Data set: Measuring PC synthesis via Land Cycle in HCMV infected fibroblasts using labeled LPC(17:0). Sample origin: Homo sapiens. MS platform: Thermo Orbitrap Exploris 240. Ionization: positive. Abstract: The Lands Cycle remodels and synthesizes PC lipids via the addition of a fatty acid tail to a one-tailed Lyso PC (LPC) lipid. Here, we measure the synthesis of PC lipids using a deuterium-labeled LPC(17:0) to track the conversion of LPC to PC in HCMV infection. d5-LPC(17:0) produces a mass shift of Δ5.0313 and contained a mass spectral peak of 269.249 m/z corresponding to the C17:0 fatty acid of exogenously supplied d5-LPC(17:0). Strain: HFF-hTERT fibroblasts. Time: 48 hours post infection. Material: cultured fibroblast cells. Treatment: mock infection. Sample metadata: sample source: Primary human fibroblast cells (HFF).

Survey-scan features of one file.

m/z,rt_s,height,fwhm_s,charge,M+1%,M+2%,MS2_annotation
766.5366,434,5.9e6,6,1,54,-,
790.5581,434,5.6e6,15,1,46,12,
780.5503,434,5.1e6,12,1,48,-,C42H80NNaO8P+
503.1073,434,2.3e6,4,1,31,29,
726.5037,434,1.9e6,6,1,47,14,
788.5185,434,1.6e6,6,1,46,-,
519.1385,434,1.2e6,4,-,-,-,
762.5936,434,7.9e5,10,-,-,-,
812.5399,435,2.3e6,14,1,41,15,
772.5742,435,1.2e6,14,-,-,-,
719.6054,435,8.0e7,7,1,44,11,C40H84N2O6P+
741.5874,435,8.4e6,7,1,41,10,C40H83N2O6P [M+Na]+
832.5838,435,2.8e6,11,1,55,23,C48H82NO8P [M+H]+
743.5404,435,1.2e6,7,-,-,-,
848.5372,435,7.4e5,10,-,-,-,
837.6149,436,7.2e5,10,1,50,-,
532.5087,437,8.6e5,5,-,-,-,
690.5426,438,8.7e5,14,-,-,-,
731.6054,439,1.8e7,8,1,45,10,C41H84N2O6P+
730.5374,439,1.4e7,8,1,35,-,C40H77NO8P+
628.5505,439,3.2e6,6,1,43,9,
810.5901,439,1.8e6,10,-,-,-,
753.5870,439,1.3e6,9,-,-,-,
792.5513,439,9.7e5,7,-,-,-,
778.5368,439,6.2e6,6,1,52,-,C44H77NO8P+
563.4278,439,5.9e6,6,1,36,-,
369.2998,439,4.8e6,7,1,28,4,C22H41O4+
752.5188,439,2.8e6,7,1,42,-,C40H76NNaO8P+
800.5185,439,1.6e6,5,1,44,-,C44H76NNaO8P+
579.4016,439,1.4e6,6,1,37,-,
558.4724,440,2.7e7,6,1,34,7,
642.5662,440,1.4e7,7,1,45,10,
397.3312,440,1.4e7,6,1,25,3,C24H45O4+
813.6151,440,2.1e6,14,1,65,15,
600.5194,440,2.0e6,6,1,47,-,
746.5685,441,1.9e8,12,1,47,13,
751.5995,441,6.2e7,12,1,43,11,
808.5839,441,1.2e7,13,1,57,-,
585.4833,441,9.1e5,7,1,36,-,
640.5506,441,8.7e5,6,1,39,-,
784.5244,441,8.2e5,10,1,49,-,
754.5367,442,1.5e7,6,1,53,12,C42H77NO8P+
748.5265,442,8.4e6,5,1,50,12,
776.5189,442,3.0e6,6,1,59,-,
770.5083,442,2.1e6,6,1,53,-,
784.5839,443,2.3e7,16,1,49,-,C44H82NO8P [M+H]+
736.5270,443,2.1e6,5,1,47,-,
692.5583,443,1.3e6,8,1,57,-,
520.5085,443,3.3e7,4,1,37,6,C34H66NO2+
538.5191,443,1.1e7,5,1,39,9,Cer 34:1;O2; C34H67NO3 [M+H]+
560.5008,443,5.1e6,4,1,36,-,
502.4980,443,2.3e6,4,1,33,-,
639.6393,443,2.3e6,4,1,63,-,
564.5152,443,2.1e6,4,1,47,-,
264.2684,443,1.0e6,3,-,-,-,
724.5268,444,1.7e7,5,1,51,10,C41H75NO7P+
820.5838,444,5.0e6,9,1,56,18,
746.5092,444,4.0e6,5,1,48,9,C41H74NNaO7P+
665.6354,444,1.2e6,4,-,-,-,
1132.7701,444,9.0e5,5,1,47,30,
770.5558,445,6.6e5,11,-,-,-,
663.4531,446,1.8e7,6,1,45,10,
825.6152,446,7.8e6,9,1,50,15,
764.5729,446,6.5e6,6,1,51,-,
716.5582,446,3.6e6,12,-,-,-,C40H78NO7P [M+H]+
750.5571,446,3.5e6,5,1,42,-,
742.5374,446,2.7e6,5,1,48,-,
794.6255,446,1.7e6,6,1,57,-,
730.6182,446,8.5e5,4,-,-,-,
772.5837,447,1.6e8,11,1,50,13,C43H82NO8P [M+H]+
718.5374,447,2.8e7,6,1,45,9,C39H77NO8P+
739.6001,447,7.7e6,10,1,47,-,
794.5661,447,6.6e6,12,1,57,-,
723.5688,447,6.1e6,6,1,37,-,
740.5193,447,5.9e6,5,1,40,10,
762.6228,447,5.1e6,6,1,61,13,
680.4795,447,3.6e6,6,1,51,11,
786.5901,447,3.3e6,14,-,-,-,
577.5186,447,1.4e6,6,1,48,-,
757.6210,447,9.9e5,11,1,51,-,
762.5008,447,9.5e5,5,1,44,-,
685.4348,447,6.7e5,4,1,57,-,
734.5688,447,4.3e7,10,1,46,12,
796.5838,447,2.3e7,10,1,54,14,
774.5420,447,4.4e6,6,1,50,-,C45H77NO7P+
721.6446,447,1.5e6,6,-,-,-,
721.5571,447,9.7e5,6,-,-,-,
790.5732,447,8.9e5,11,-,-,-,
802.5345,447,7.3e5,6,-,-,-,
700.5269,447,7.1e5,13,1,46,-,
777.6150,448,4.7e7,11,1,47,13,
801.6151,448,2.7e7,9,1,50,14,
1265.8457,448,2.7e6,5,1,66,22,
712.5268,448,1.3e6,5,1,54,-,
717.5616,448,1.3e6,13,-,-,-,
776.6094,449,2.1e6,7,-,-,-,
818.5659,449,1.3e6,9,1,44,-,
1359.8489,449,1.1e6,3,1,56,-,
1287.8276,449,8.1e5,4,1,67,-,
733.6211,450,1.9e7,8,1,44,10,C41H85N2O6P [M+H]+
789.6152,450,8.1e6,10,1,53,12,
718.5738,450,5.9e6,12,1,46,13,
772.5249,450,2.9e6,5,1,46,10,C43H76NNaO7P+
565.5662,450,2.2e6,6,1,45,-,
755.6024,450,1.7e6,7,1,59,-,
780.6244,450,1.2e6,15,-,-,-,
1337.8666,450,9.9e5,5,1,76,-,
750.5423,451,1.3e7,5,1,44,10,C43H77NO7P+
710.5089,451,8.3e5,5,-,-,-,
741.6063,451,8.2e5,10,-,-,-,
804.6229,451,7.1e5,10,-,-,-,
688.5268,451,2.3e6,6,1,38,-,C38H74NO7P [M+H]+
766.5735,451,2.1e6,13,-,-,-,
1520.1619,451,1.2e6,6,1,71,48,
820.6411,451,8.0e5,6,-,-,-,
546.5242,451,7.0e5,3,-,-,-,
744.5531,452,2.4e7,6,1,43,-,
766.5344,452,4.6e6,6,1,48,-,
742.5741,452,1.1e6,10,1,42,-,
603.5343,452,7.9e5,7,-,-,-,
1504.1310,452,7.4e5,6,1,103,-,
788.5166,452,6.8e5,6,-,-,-,
792.5525,453,3.9e6,5,1,51,-,C45H79NO8P+
850.5525,453,1.3e6,11,1,43,-,
760.5838,454,3.8e8,12,1,50,13,C42H82NO8P [M+H]+
782.5657,454,1.7e7,11,1,49,-,C42H82NNaO8P+
745.6212,454,5.0e6,8,1,50,14,C42H85N2O6P [M+H]+
768.6243,454,3.6e6,12,1,18,-,
704.5582,454,1.3e6,10,-,-,-,
767.5766,454,1.1e6,10,-,-,-,
814.5344,454,1.1e6,3,-,-,-,
783.0677,454,9.3e5,5,-,-,-,
785.0816,454,7.5e5,6,1,72,-,
562.5166,454,6.8e5,3,-,-,-,
765.6150,455,1.7e8,12,1,46,11,
764.6093,455,6.2e6,13,-,-,-,
540.5348,455,5.4e6,4,1,37,-,
822.5999,455,4.2e6,11,1,48,17,
798.5393,455,1.8e6,7,1,37,-,
418.2587,455,7.7e5,13,-,-,-,
1526.1965,455,7.4e5,10,1,57,-,
867.5428,455,6.8e5,11,-,-,-,
776.5577,455,1.5e6,6,-,-,-,
706.5736,455,1.5e6,13,-,-,-,
768.5523,456,2.2e7,5,1,51,10,
762.5422,456,8.0e6,6,1,51,15,
790.5343,456,4.2e6,6,1,59,11,
827.6313,456,3.3e6,13,1,57,16,
784.5241,456,2.0e6,6,1,52,-,
792.5892,456,1.7e6,17,-,-,-,
714.5423,456,1.4e6,9,1,59,-,
804.5739,456,8.4e5,10,-,-,-,
769.5923,457,1.3e6,17,1,30,-,
574.5165,458,1.4e6,4,1,41,-,
738.5425,459,1.3e7,6,1,47,13,C42H77NO7P+
534.5242,459,8.9e6,3,1,28,8,C35H68NO2+
809.5850,459,4.4e6,10,-,-,-,
552.5347,459,2.8e6,4,1,39,-,Cer 35:1;O2; C35H69NO3 [M+H]+
818.6047,459,1.1e6,12,1,64,-,
653.6549,459,9.4e5,3,1,59,-,
793.5922,459,9.0e5,13,-,-,-,
824.5552,459,7.6e5,9,-,-,-,
730.5738,459,3.5e6,13,1,71,-,C41H81NO7P+
778.5347,459,1.2e6,6,1,52,-,
780.5895,459,7.5e5,17,-,-,-,
786.5993,460,2.0e8,10,1,54,14,
791.6306,460,3.8e7,11,1,46,12,
737.5844,460,1.1e7,6,1,49,7,
754.5347,460,7.0e6,6,1,45,7,
756.5530,460,6.5e6,5,1,51,-,C42H79NO8P+
834.5995,460,3.9e6,9,1,59,-,C48H84NO8P [M+H]+
768.5893,460,2.2e6,20,-,-,-,
1464.0988,460,1.2e6,4,1,103,51,
1519.1490,460,1.1e6,4,-,-,-,
1130.7519,460,8.9e5,5,1,81,39,
1487.0849,460,8.6e5,3,1,71,-,
1492.1290,460,8.0e5,3,1,122,-,
771.6363,460,7.6e5,8,-,-,-,
770.5076,460,6.8e5,5,-,-,-,
748.5842,461,5.1e7,9,1,46,12,
732.5530,461,4.7e7,6,1,46,7,C40H79NO8P+
753.6155,461,1.8e7,10,1,43,14,
764.6386,461,1.1e7,5,1,43,-,
794.6046,461,4.7e6,9,1,55,-,PC O-38:5; C46H84NO7P [M+H]+
591.5342,461,2.5e6,4,1,31,-,
1108.7703,461,2.1e6,4,1,55,-,
776.5165,461,9.7e5,6,1,46,-,
810.5996,462,1.7e7,16,1,51,15,C46H85NO8P+
537.5350,462,8.3e6,5,1,28,6,
638.6552,462,1.5e6,4,-,-,-,
639.6587,462,1.0e6,4,-,-,-,
624.6394,462,7.4e5,4,-,-,-,
726.5425,462,5.6e6,6,1,42,11,
815.6309,462,3.6e6,13,1,63,-,
610.1837,462,2.2e6,5,1,42,33,
748.5245,462,1.3e6,6,1,44,-,
756.5891,462,1.1e6,8,-,-,-,
876.5683,462,6.9e5,9,1,56,-,
698.6285,463,8.2e6,6,1,53,11,
1134.7860,463,6.2e6,4,1,63,25,
1156.7678,463,4.6e6,4,1,65,26,
619.4903,463,2.3e6,6,1,42,-,
724.5245,463,2.2e6,6,1,47,-,
426.3659,463,1.2e6,6,-,-,-,
803.6309,464,2.0e7,13,1,56,14,
798.5996,464,1.7e7,16,1,55,16,C45H85NO8P+
614.5349,464,1.6e7,6,1,38,8,C36H68O6 [M+NH4]+
702.5424,464,1.2e7,6,1,34,8,C39H76NO7P [M+H]+
732.5895,464,8.0e6,13,1,42,11,C41H83NO7P+
747.6368,464,5.6e6,8,1,45,14,C42H87N2O6P [M+H]+
764.5580,464,4.6e6,6,1,53,-,C44H79NO7P+
453.3936,464,2.8e6,5,1,27,-,
684.6128,464,1.6e6,6,1,49,-,
809.6517,464,1.2e6,11,1,51,-,
641.5458,464,7.8e5,5,-,-,-,
841.6463,465,7.7e5,10,1,79,-,
797.6513,466,1.4e6,9,1,52,-,
837.6185,466,1.9e6,13,-,-,-,
704.5590,466,1.3e6,6,1,43,-,
870.6027,466,7.1e5,10,-,-,-,
774.5995,467,2.7e8,12,1,51,13,
779.6305,467,2.1e8,12,1,48,13,
778.6250,467,9.2e6,10,-,-,-,
824.6153,467,2.8e6,17,-,-,-,C47H87NO8P+
1194.8167,467,1.2e6,4,1,64,-,
1553.2244,467,1.1e6,6,1,67,-,
812.5550,467,1.0e6,10,-,-,-,
817.5871,467,7.5e5,12,1,68,-,
797.0828,467,7.5e5,6,-,-,-,
796.5815,468,1.3e7,13,1,51,-,
759.6362,468,3.3e6,9,1,67,16,C43H88N2O6P+
720.5529,468,1.5e6,6,-,-,-,
554.5502,469,8.4e6,3,1,36,-,
758.6049,469,2.3e6,18,1,56,-,C43H84NO7P [M+H]+
864.5683,469,1.7e6,9,1,57,-,
750.5405,469,1.3e6,7,-,-,-,
869.5998,469,1.1e6,8,-,-,-,
576.5321,469,1.0e6,4,-,-,-,
783.6428,469,9.0e5,13,-,-,-,
655.6707,469,7.9e5,3,-,-,-,
806.6046,469,7.2e5,17,1,68,-,
728.5582,470,4.0e6,6,1,55,-,
776.5575,470,3.7e6,6,1,51,11,C45H79NO7P+
836.6148,470,3.2e6,12,-,-,-,
782.6047,470,1.9e6,16,1,59,-,
829.6466,470,1.5e6,14,-,-,-,
798.5399,470,1.4e6,6,1,44,-,
1159.9282,470,1.0e6,4,1,71,-,
799.0964,470,9.5e5,8,1,42,-,
586.5037,471,3.8e7,5,1,39,7,C34H64O6 [M+NH4]+
670.5975,471,2.3e7,6,1,44,10,
425.3624,471,1.2e7,6,1,27,7,C26H49O4+
397.3311,471,1.1e7,5,1,28,-,C24H45O4+
591.4590,471,8.7e6,5,1,31,6,
656.5817,471,4.1e6,6,1,43,9,
720.5898,471,3.4e6,14,1,53,13,C40H83NO7P+
628.5505,471,2.9e6,6,1,53,14,
369.2997,471,2.5e6,6,1,25,-,
607.4331,471,1.8e6,5,1,42,-,
613.5143,471,1.4e6,5,1,32,-,
668.5815,472,9.8e5,6,1,36,-,
752.5579,473,8.1e6,6,1,51,10,
566.5502,473,1.8e6,4,1,29,-,
588.5320,473,8.7e5,4,-,-,-,
946.7181,473,6.7e5,4,-,-,-,
770.5685,474,1.1e7,5,1,47,-,
548.5397,474,3.1e6,4,1,51,-,Cer 36:1;O2; C36H71NO3 [M+H-H2O]+
792.5505,474,2.2e6,6,1,59,-,
1122.7862,474,9.0e5,6,1,81,-,
746.5688,474,3.2e7,5,1,45,-,
800.6152,474,2.5e7,12,1,57,-,
812.6154,474,1.2e7,20,1,56,15,PC 38:3; C46H86NO8P [M+H]+
785.6517,474,7.8e6,11,1,49,11,SM 40:2;O2; C45H89N2O6P [M+H]+
744.5895,474,7.3e6,13,1,48,-,
768.5505,474,6.5e6,6,1,38,-,
817.6466,474,3.5e6,17,1,49,19,
605.5499,474,1.1e6,5,-,-,-,
830.6496,474,8.9e5,14,1,43,-,
606.5533,474,8.0e5,3,-,-,-,
662.6076,475,1.8e6,6,1,42,-,C42H80NO4+
790.5318,475,1.1e6,6,1,55,-,
972.7331,476,1.5e6,4,1,44,23,
994.7149,476,1.2e6,4,1,59,22,
1148.8018,476,8.3e5,5,1,59,-,
1170.7837,476,6.7e5,4,1,65,-,
805.6467,477,9.4e6,13,1,54,14,
740.5584,477,3.2e6,5,1,52,10,C42H79NO7P+
762.5406,477,1.2e6,5,1,34,-,
767.6314,478,1.3e7,12,1,47,-,
778.5735,478,1.7e6,6,-,-,-,C45H81NO7P+
762.6003,478,1.8e7,12,1,52,13,C42H84NO8P [M+H]+
746.6053,478,1.4e7,14,1,47,12,
716.5581,478,4.5e6,6,1,45,-,C40H79NO7P+
738.5404,478,1.3e6,6,1,48,-,
770.6050,479,2.6e6,14,1,52,-,
761.6523,479,2.2e6,9,1,40,9,C43H90N2O6P+
797.6236,479,1.1e6,22,-,-,-,
766.5732,480,1.5e6,7,1,62,-,
784.5834,481,3.3e6,7,1,49,-,
833.6494,481,1.3e6,10,1,53,23,C47H91N2O6P [M+Na]+
806.5657,481,8.7e5,6,1,43,-,
811.6675,482,1.3e7,11,1,55,15,C47H91N2O6P [M+H]+
838.6307,482,2.3e6,14,1,63,19,
568.5660,483,2.1e6,5,1,40,-,Cer 36:0;O2; C36H73NO3 [M+H]+
794.5662,483,7.8e5,10,-,-,-,
788.6151,484,8.7e7,12,1,51,14,C44H87NO8P+
793.6464,484,2.0e7,12,1,50,13,
810.5974,484,5.5e6,13,1,55,-,C44H86NNaO8P+
773.6521,484,2.3e6,10,1,47,13,C44H90N2O6P+
773.6240,484,2.0e6,14,-,-,-,
754.5736,485,2.6e6,10,1,47,-,C43H81NO7P+
776.5558,485,1.0e6,11,1,47,-,
878.5843,485,8.9e5,13,1,57,-,
684.2022,486,2.3e6,5,1,54,35,
1136.8018,486,4.5e6,4,1,64,25,
772.6208,486,3.6e6,15,-,-,-,C44H87NO7P+
1158.7835,486,2.7e6,5,1,67,30,
796.6205,487,2.2e6,21,-,-,-,
799.6675,488,8.4e6,11,1,50,14,SM 41:2;O2; C46H91N2O6P [M+H]+
734.6054,488,2.9e6,15,1,46,14,
821.6495,488,9.6e5,13,1,56,16,
756.5900,488,8.1e5,5,1,54,-,
1162.8176,488,6.8e5,3,1,51,-,
663.4531,490,4.7e7,4,1,48,11,
764.5731,490,2.4e7,4,1,53,14,
680.4795,490,1.1e7,4,1,42,12,
750.5576,490,8.3e6,4,1,54,12,
722.5265,490,2.7e6,4,1,54,13,
826.6311,490,2.0e6,18,1,55,-,C47H89NO8P+
707.4904,490,1.3e6,4,1,46,-,
660.5922,490,9.0e5,6,1,54,-,
762.5579,490,8.6e5,6,1,56,-,
685.4348,490,3.4e6,5,1,49,11,
819.6624,490,2.6e6,15,1,63,-,
736.5421,490,1.2e6,4,1,53,-,
1342.9265,490,1.2e6,4,1,82,45,
780.5895,490,8.1e5,9,-,-,-,
814.6310,491,1.1e7,14,1,53,16,C46H88NO8P [M+H]+
565.5663,491,8.4e6,4,1,40,8,C36H73N2O2+
666.6865,491,1.7e6,5,1,51,11,
784.6209,491,1.1e6,19,-,-,-,C45H86NO7P [M+H]+
784.6650,491,1.1e6,4,1,53,-,
652.6710,491,7.0e5,4,1,40,-,
730.5739,492,2.5e6,6,1,53,-,
752.5548,492,8.5e5,6,1,56,-,
831.6623,493,1.7e6,15,-,-,-,
624.2357,494,9.6e5,5,1,33,28,
832.6634,494,2.9e6,5,1,50,14,
810.6807,494,2.2e6,5,1,52,18,
776.6163,494,1.8e6,12,-,-,-,
760.6207,495,3.5e6,15,-,-,-,C43H87NO7P+
820.5815,495,7.6e5,6,1,56,-,
825.6834,497,1.4e6,10,1,59,-,C48H94N2O6P+
775.6680,497,1.3e6,10,1,52,13,
768.5892,498,1.7e6,6,1,51,-,
761.6240,498,1.5e6,16,-,-,-,
781.6472,498,7.6e5,13,-,-,-,
756.5894,498,7.0e5,9,-,-,-,
787.6679,499,1.1e7,10,1,47,13,
974.7489,499,1.3e6,5,1,54,26,
996.7307,499,1.0e6,4,1,54,22,
802.6312,500,6.9e6,12,1,53,-,C45H88NO8P [M+H]+
807.6625,500,4.4e6,11,1,59,33,
786.6808,500,6.6e5,5,-,-,-,
614.5350,502,2.6e7,5,1,41,8,C36H68O6 [M+NH4]+
698.6286,502,1.7e7,5,1,48,12,
619.4903,502,7.6e6,5,1,40,6,
425.3625,502,7.2e6,5,1,25,3,C26H49O4+
835.6652,502,6.3e6,11,1,56,15,C47H93N2NaO6P+
453.3938,502,5.7e6,5,1,28,4,C28H53O4+
397.3312,502,3.7e6,7,1,25,3,
684.6131,502,3.5e6,6,1,48,10,
656.5820,502,2.4e6,6,1,46,8,
635.4644,502,1.2e6,5,1,45,-,
576.5712,502,8.2e5,3,1,33,-,
903.6520,502,7.5e5,12,1,61,-,
636.5921,502,6.6e5,4,1,50,-,
813.6832,502,4.5e7,11,1,56,15,C47H93N2O6P [M+H]+
840.6464,502,1.4e6,17,1,51,19,
812.6965,503,7.1e5,4,-,-,-,
642.5664,504,8.8e6,6,1,44,8,C38H76NO6+
726.6600,504,6.0e6,5,1,49,11,C44H88NO6+
647.5216,504,2.0e6,6,1,40,8,
798.6807,504,1.4e6,4,1,40,11,
481.4249,504,1.1e6,6,1,30,-,C30H57O4+
712.6443,504,1.0e6,5,1,48,-,
821.6660,504,8.0e5,4,1,27,-,
834.6803,504,7.0e5,9,-,-,-,
798.6369,504,7.0e5,20,1,53,-,C46H88NO7P [M+H]+
828.6469,505,1.7e6,15,1,55,17,C47H90NO8P [M+H]+
586.5403,505,8.3e5,5,1,36,-,
602.5868,506,1.0e6,7,1,37,12,Cer 40:2;O2; C40H77NO3 [M+H-H2O]+
670.6339,506,6.9e5,5,1,37,-,
551.5032,507,1.9e6,5,1,34,-,C35H67O4+
591.4956,507,1.1e6,6,1,38,-,
748.6211,507,9.5e5,17,-,-,-,PC O-34:0; C42H86NO7P [M+H]+
846.6784,507,8.9e5,5,1,53,-,
662.6079,509,2.8e6,5,1,46,12,C42H80NO4+
758.2209,509,2.0e6,5,1,60,39,
833.6784,509,6.6e5,16,-,-,-,
